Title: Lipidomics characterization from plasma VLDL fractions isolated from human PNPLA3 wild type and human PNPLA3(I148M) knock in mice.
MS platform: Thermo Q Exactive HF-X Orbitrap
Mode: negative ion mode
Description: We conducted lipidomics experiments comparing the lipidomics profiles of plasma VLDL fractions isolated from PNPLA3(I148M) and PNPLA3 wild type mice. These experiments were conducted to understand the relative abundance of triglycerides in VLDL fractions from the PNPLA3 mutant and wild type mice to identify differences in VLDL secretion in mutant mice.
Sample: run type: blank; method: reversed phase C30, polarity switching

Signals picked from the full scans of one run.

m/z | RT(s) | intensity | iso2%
1171.992 | 1289 | 1.5e5 | -
314.953 | 1289 | 1.4e5 | -
228.905 | 1289 | 1.4e5 | -
1733.940 | 1289 | 1.3e5 | -
817.778 | 1290 | 1.9e5 | -
374.907 | 1290 | 1.4e5 | -
300.081 | 1290 | 1.3e5 | -
301.525 | 1290 | 1.3e5 | -
749.739 | 1290 | 1.3e5 | -
1000.044 | 1290 | 1.1e5 | -
642.598 | 1291 | 2.2e5 | -
824.818 | 1291 | 1.9e5 | -
454.436 | 1291 | 1.7e5 | -
905.891 | 1291 | 1.5e5 | -
329.158 | 1291 | 1.5e5 | -
656.886 | 1291 | 1.5e5 | -
683.650 | 1291 | 1.2e5 | -
346.997 | 1291 | 1.1e5 | -
514.922 | 1292 | 2.2e5 | -
314.109 | 1292 | 1.7e5 | -
287.070 | 1292 | 1.3e5 | -
744.599 | 1293 | 1.9e5 | -
1667.963 | 1293 | 1.8e5 | -
247.796 | 1293 | 1.5e5 | -
250.159 | 1293 | 1.5e5 | -
627.582 | 1294 | 2.3e5 | -
850.832 | 1294 | 1.4e5 | -
725.556 | 1294 | 1.2e5 | -
639.624 | 1295 | 1.7e5 | -
460.892 | 1295 | 1.7e5 | -
689.684 | 1295 | 1.6e5 | -
951.933 | 1295 | 1.4e5 | -
766.738 | 1296 | 2.3e5 | -
837.818 | 1296 | 1.7e5 | -
930.970 | 1296 | 1.6e5 | -
313.047 | 1296 | 1.6e5 | -
859.808 | 1296 | 1.5e5 | -
274.977 | 1296 | 1.4e5 | -
383.354 | 1296 | 1.3e5 | -
317.097 | 1296 | 1.2e5 | -
1007.897 | 1296 | 1.2e5 | -
490.963 | 1296 | 1.2e5 | -
202.918 | 1296 | 9.9e4 | -
367.135 | 1297 | 1.7e5 | -
992.004 | 1297 | 1.6e5 | -
534.867 | 1297 | 1.2e5 | -
1143.963 | 1297 | 1.2e5 | -
805.798 | 1298 | 1.4e5 | -
229.050 | 1298 | 1.4e5 | -
221.999 | 1298 | 1.2e5 | -
286.027 | 1298 | 1.5e5 | -
399.960 | 1298 | 1.5e5 | -
378.919 | 1299 | 1.7e5 | -
373.295 | 1299 | 1.4e5 | -
745.746 | 1299 | 1.3e5 | -
282.943 | 1299 | 1.2e5 | -
1156.039 | 1299 | 1.1e5 | -
902.938 | 1300 | 1.9e5 | -
711.685 | 1300 | 1.8e5 | -
665.676 | 1300 | 1.5e5 | -
739.718 | 1300 | 1.1e5 | -
614.567 | 1301 | 2.3e5 | -
249.213 | 1301 | 2.1e5 | -
749.739 | 1301 | 2.1e5 | -
248.776 | 1301 | 1.9e5 | -
249.174 | 1301 | 1.6e5 | -
1144.965 | 1301 | 1.4e5 | -
638.597 | 1301 | 1.4e5 | -
634.623 | 1301 | 1.4e5 | -
675.668 | 1301 | 1.2e5 | -
536.864 | 1302 | 2.9e5 | -
599.551 | 1302 | 2.7e5 | -
789.747 | 1302 | 2.6e5 | -
675.704 | 1302 | 1.7e5 | -
244.055 | 1302 | 1.5e5 | -
1229.057 | 1302 | 1.5e5 | -
245.989 | 1302 | 1.4e5 | -
679.629 | 1302 | 1.3e5 | -
273.121 | 1302 | 1.2e5 | -
875.882 | 1303 | 2.7e5 | -
619.604 | 1303 | 1.7e5 | -
249.118 | 1303 | 1.5e5 | -
294.180 | 1303 | 1.4e5 | -
695.689 | 1303 | 1.4e5 | -
794.769 | 1303 | 1.3e5 | -
639.624 | 1304 | 1.6e5 | -
504.877 | 1304 | 1.4e5 | -
553.546 | 1304 | 1.2e5 | -
1201.026 | 1305 | 1.6e5 | -
386.130 | 1305 | 1.4e5 | -
878.864 | 1305 | 1.4e5 | -
1767.955 | 1305 | 1.3e5 | -
609.611 | 1306 | 2.2e5 | -
294.952 | 1306 | 1.8e5 | -
854.962 | 1306 | 1.8e5 | -
722.714 | 1306 | 1.5e5 | -
1029.874 | 1307 | 2.3e5 | -
490.963 | 1307 | 2.1e5 | -
440.420 | 1307 | 2.0e5 | -
212.911 | 1307 | 1.6e5 | -
540.834 | 1307 | 1.3e5 | -
280.090 | 1308 | 2.7e5 | -
281.943 | 1308 | 1.1e5 | -
690.723 | 1308 | 9.8e4 | -
500.907 | 1309 | 2.3e5 | -
1966.934 | 1309 | 1.9e5 | -
249.150 | 1309 | 1.4e5 | -
727.649 | 1309 | 1.3e5 | -
374.907 | 1309 | 1.2e5 | -
548.884 | 1309 | 1.1e5 | -
623.627 | 1310 | 2.3e5 | -
951.934 | 1310 | 2.2e5 | -
539.487 | 1310 | 2.0e5 | -
719.588 | 1310 | 1.8e5 | -
486.952 | 1310 | 1.7e5 | -
639.562 | 1310 | 1.6e5 | -
250.160 | 1310 | 1.6e5 | -
1156.039 | 1310 | 1.4e5 | -
483.425 | 1310 | 1.3e5 | -
562.943 | 1310 | 1.0e5 | -
656.949 | 1310 | 1.5e5 | -
710.647 | 1311 | 2.1e5 | -
627.582 | 1311 | 1.9e5 | -
930.970 | 1311 | 1.8e5 | -
233.931 | 1311 | 1.4e5 | -
244.107 | 1311 | 1.3e5 | -
301.115 | 1312 | 2.1e5 | -
300.976 | 1312 | 1.5e5 | -
1042.915 | 1312 | 1.4e5 | -
278.111 | 1312 | 1.3e5 | -
774.817 | 1312 | 1.2e5 | -
333.938 | 1312 | 9.4e4 | -
522.912 | 1313 | 1.6e5 | -
679.692 | 1313 | 1.6e5 | -
344.091 | 1313 | 1.5e5 | -
802.848 | 1313 | 1.2e5 | -
249.220 | 1314 | 1.8e5 | -
734.689 | 1314 | 1.1e5 | -
798.608 | 1315 | 1.9e5 | -
466.945 | 1315 | 1.7e5 | -
231.110 | 1315 | 1.5e5 | -
809.787 | 1315 | 1.5e5 | -
469.427 | 1315 | 1.4e5 | -
773.777 | 1315 | 1.3e5 | -
290.119 | 1316 | 1.9e5 | -
313.047 | 1316 | 1.9e5 | -
906.895 | 1316 | 1.6e5 | -
739.717 | 1316 | 1.6e5 | -
757.648 | 1316 | 1.6e5 | -
383.353 | 1316 | 1.4e5 | -
714.625 | 1316 | 1.3e5 | -
287.099 | 1317 | 2.3e5 | -
515.457 | 1317 | 1.9e5 | -
663.588 | 1317 | 1.6e5 | -
218.078 | 1317 | 1.5e5 | -
777.768 | 1317 | 1.5e5 | -
248.937 | 1317 | 2.3e5 | -
824.817 | 1317 | 1.9e5 | -
374.907 | 1317 | 1.8e5 | -
1143.962 | 1317 | 1.5e5 | -
1467.975 | 1317 | 1.5e5 | -
294.951 | 1317 | 1.5e5 | -
386.130 | 1317 | 1.4e5 | -
761.716 | 1318 | 2.9e5 | -
224.849 | 1318 | 2.7e5 | -
801.845 | 1318 | 1.9e5 | -
212.911 | 1319 | 2.4e5 | -
1966.935 | 1319 | 2.0e5 | -
248.776 | 1319 | 1.6e5 | -
1228.056 | 1319 | 1.5e5 | -
400.109 | 1319 | 1.3e5 | -
483.425 | 1319 | 1.2e5 | -
481.333 | 1319 | 1.2e5 | -
273.121 | 1320 | 1.2e5 | -
681.669 | 1321 | 2.0e5 | -
365.135 | 1321 | 1.6e5 | -
1144.963 | 1321 | 1.5e5 | -
733.685 | 1321 | 1.5e5 | -
762.719 | 1321 | 1.4e5 | -
384.083 | 1322 | 2.0e5 | -
264.934 | 1322 | 1.8e5 | -
226.966 | 1322 | 1.8e5 | -
845.807 | 1322 | 1.4e5 | -
693.708 | 1322 | 1.4e5 | -
490.859 | 1322 | 1.4e5 | -
1065.997 | 1322 | 1.4e5 | -
460.892 | 1322 | 1.1e5 | -
790.751 | 1323 | 1.3e5 | -
859.808 | 1323 | 1.2e5 | -
245.989 | 1323 | 1.0e5 | -
627.582 | 1323 | 2.2e5 | -
947.939 | 1323 | 2.2e5 | -
384.948 | 1323 | 1.7e5 | -
1020.034 | 1323 | 1.7e5 | -
216.118 | 1324 | 2.0e5 | -
964.974 | 1324 | 1.6e5 | -
458.895 | 1324 | 1.6e5 | -
401.326 | 1324 | 1.6e5 | -
1667.964 | 1324 | 1.6e5 | -
647.636 | 1324 | 1.6e5 | -
